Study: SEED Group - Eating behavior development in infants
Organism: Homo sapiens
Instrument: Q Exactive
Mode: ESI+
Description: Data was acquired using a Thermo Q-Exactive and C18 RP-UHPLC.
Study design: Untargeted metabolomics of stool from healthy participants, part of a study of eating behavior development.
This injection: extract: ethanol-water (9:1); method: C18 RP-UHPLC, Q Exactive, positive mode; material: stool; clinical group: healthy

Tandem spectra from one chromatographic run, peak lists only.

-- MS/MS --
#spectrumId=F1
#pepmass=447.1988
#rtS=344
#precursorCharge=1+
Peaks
(95.0856 0.03)
(151.0754 0.03)
(249.1849 0.04)
(365.1438 0.08)
(383.1559 0.11)
(392.1613 0.08)
(392.6630 0.03)
(401.1671 0.77)
(401.6691 0.05)
(402.1707 0.06)
(419.1776 1.00)
(420.1811 0.07)
(437.1882 0.10)
(442.1937 0.04)

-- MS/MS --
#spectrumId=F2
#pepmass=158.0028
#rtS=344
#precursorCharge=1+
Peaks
(78.9972 0.07)
(97.0076 0.40)
(97.0648 0.04)
(102.0913 0.03)
(106.9920 0.44)
(112.1121 0.03)
(125.0026 1.00)
(148.0185 0.02)

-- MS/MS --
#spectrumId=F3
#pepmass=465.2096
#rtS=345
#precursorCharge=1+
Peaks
(89.0586 0.08)
(91.0531 0.07)
(133.1011 0.14)
(151.0754 0.09)
(271.1538 0.06)
(365.1431 0.05)
(383.1555 0.06)
(401.1667 0.43)
(419.1772 1.00)
(420.1801 0.09)
(424.1814 0.07)
(437.1891 0.11)
(442.1948 0.16)
(460.2053 0.05)

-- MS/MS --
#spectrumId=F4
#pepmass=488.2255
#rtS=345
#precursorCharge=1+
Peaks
(365.1433 0.06)
(383.1558 0.09)
(401.1671 0.67)
(402.1700 0.05)
(419.1776 1.00)
(420.1808 0.07)
(424.1829 0.06)
(437.1880 0.09)
(442.1934 0.11)

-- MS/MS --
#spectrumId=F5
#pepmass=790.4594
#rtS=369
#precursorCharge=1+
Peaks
(59.0496 0.04)
(87.0442 0.03)
(89.0598 0.11)
(133.0859 0.06)
(163.0280 0.04)
(189.0436 0.03)
(207.0541 0.07)
(233.0697 0.08)
(251.0802 0.04)
(277.0952 0.04)
(693.4766 1.00)
(694.4805 0.14)

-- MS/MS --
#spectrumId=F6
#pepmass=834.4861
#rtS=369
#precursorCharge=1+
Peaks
(87.0442 0.04)
(89.0598 0.11)
(133.0859 0.07)
(163.0278 0.08)
(189.0435 0.04)
(207.0540 0.09)
(233.0696 0.10)
(251.0800 0.06)
(277.0955 0.06)
(313.2719 0.02)
(737.5029 1.00)
(738.5060 0.15)

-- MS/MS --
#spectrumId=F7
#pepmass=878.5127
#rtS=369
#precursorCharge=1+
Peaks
(87.0442 0.04)
(89.0597 0.13)
(119.0020 0.03)
(133.0859 0.06)
(163.0279 0.08)
(177.1126 0.02)
(189.0437 0.05)
(207.0541 0.12)
(233.0696 0.14)
(251.0801 0.06)
(277.0956 0.06)
(313.2734 0.05)
(781.5286 1.00)
(782.5314 0.14)

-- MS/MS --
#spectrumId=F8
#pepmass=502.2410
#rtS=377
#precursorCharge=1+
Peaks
(89.0607 0.05)
(120.9661 0.08)
(195.0028 0.05)
(339.2896 0.09)
(379.1594 0.08)
(397.1716 0.14)
(415.1828 1.00)
(416.1860 0.07)
(433.1933 0.65)
(434.1963 0.05)
(438.1983 0.05)
(441.2375 0.08)
(451.2041 0.04)
(459.2482 0.31)

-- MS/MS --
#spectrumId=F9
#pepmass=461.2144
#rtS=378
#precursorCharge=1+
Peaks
(89.0598 0.02)
(95.0856 0.02)
(203.1796 0.03)
(379.1594 0.10)
(397.1721 0.19)
(397.6747 0.03)
(406.1774 0.11)
(406.6798 0.04)
(415.1827 1.00)
(416.1858 0.08)
(433.1932 0.55)
(434.1964 0.05)
(438.1978 0.02)
(451.2040 0.04)

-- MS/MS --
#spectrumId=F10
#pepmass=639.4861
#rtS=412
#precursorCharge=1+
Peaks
(81.0690 0.02)
(89.0587 0.03)
(95.0844 0.02)
(257.2266 0.02)
(321.2098 0.45)
(322.2130 0.03)
(339.2210 1.00)
(340.2243 0.07)
(357.2315 0.62)
(358.2348 0.04)
(375.2416 0.04)
(579.3134 0.02)
(639.4943 0.08)

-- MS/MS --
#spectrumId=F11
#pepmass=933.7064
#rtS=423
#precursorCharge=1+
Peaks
(337.2047 0.54)
(338.2075 0.03)
(355.2159 1.00)
(356.2190 0.06)
(373.2263 0.10)
(635.4562 0.32)
(636.4597 0.04)

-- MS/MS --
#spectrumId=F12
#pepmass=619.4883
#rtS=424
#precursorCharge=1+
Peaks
(73.0270 0.03)
(87.0422 0.03)
(89.0578 0.13)
(89.0640 0.03)
(133.0838 0.08)
(177.1122 0.03)
(255.2319 0.08)
(321.2399 1.00)
(322.2432 0.07)
(339.2383 0.30)
(340.2404 0.04)
(357.2490 0.25)
(358.2512 0.03)
(619.4856 0.12)

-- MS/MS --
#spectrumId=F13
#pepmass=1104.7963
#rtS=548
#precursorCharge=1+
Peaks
(57.0703 0.03)
(71.0858 0.02)
(89.0597 0.04)
(95.0854 0.02)
(199.1691 0.25)
(227.2006 1.00)
(228.2039 0.05)
(255.2316 0.23)

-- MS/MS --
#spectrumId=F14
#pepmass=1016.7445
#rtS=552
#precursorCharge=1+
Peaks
(57.0703 0.03)
(89.0597 0.02)
(199.1691 0.18)
(227.2006 1.00)
(228.2038 0.05)
(255.2316 0.17)

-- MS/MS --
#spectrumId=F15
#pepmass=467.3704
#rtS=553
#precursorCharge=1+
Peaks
(81.9608 0.03)
(89.0602 0.05)
(108.0685 0.03)
(227.9490 0.03)
(255.2320 0.12)
(300.0019 0.03)
(363.3324 0.03)
(467.3712 1.00)

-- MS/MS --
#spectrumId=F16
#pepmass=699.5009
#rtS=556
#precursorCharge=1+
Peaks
(56.0499 0.03)
(59.0497 0.03)
(81.0700 0.04)
(82.0653 0.04)
(95.0855 0.04)
(252.2685 0.14)
(264.2682 1.00)
(265.2718 0.31)
(282.2796 0.05)
(311.2932 0.04)
(518.4926 0.07)
(519.4961 0.07)
(520.5079 0.04)
(699.5002 0.05)

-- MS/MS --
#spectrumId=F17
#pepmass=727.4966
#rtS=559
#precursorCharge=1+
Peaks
(59.0496 0.06)
(89.0597 0.02)
(145.1012 0.02)
(227.2008 0.06)
(309.2549 0.05)
(319.1363 0.44)
(355.2621 0.02)
(430.2978 0.02)
(443.2975 0.11)
(473.2719 0.10)
(501.3034 1.00)
(502.3105 0.10)
(529.3331 0.03)
(727.4973 0.80)

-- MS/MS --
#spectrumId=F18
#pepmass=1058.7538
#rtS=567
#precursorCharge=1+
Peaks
(57.0704 0.04)
(67.0545 0.05)
(81.0701 0.05)
(87.0439 0.06)
(95.0854 0.04)
(171.1381 0.04)
(199.1328 0.17)
(199.1692 0.25)
(215.1281 0.08)
(227.2007 1.00)
(255.2316 0.43)
(283.2626 0.24)
(285.2043 0.05)
(313.2372 0.05)

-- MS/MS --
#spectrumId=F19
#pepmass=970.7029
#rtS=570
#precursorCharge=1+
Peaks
(57.0704 0.04)
(87.0441 0.06)
(95.0855 0.04)
(109.1013 0.04)
(171.1380 0.05)
(199.1329 0.18)
(199.1692 0.14)
(215.1279 0.10)
(227.2007 1.00)
(228.2042 0.05)
(255.2317 0.44)
(283.2627 0.13)
(285.2055 0.07)
(313.2367 0.07)
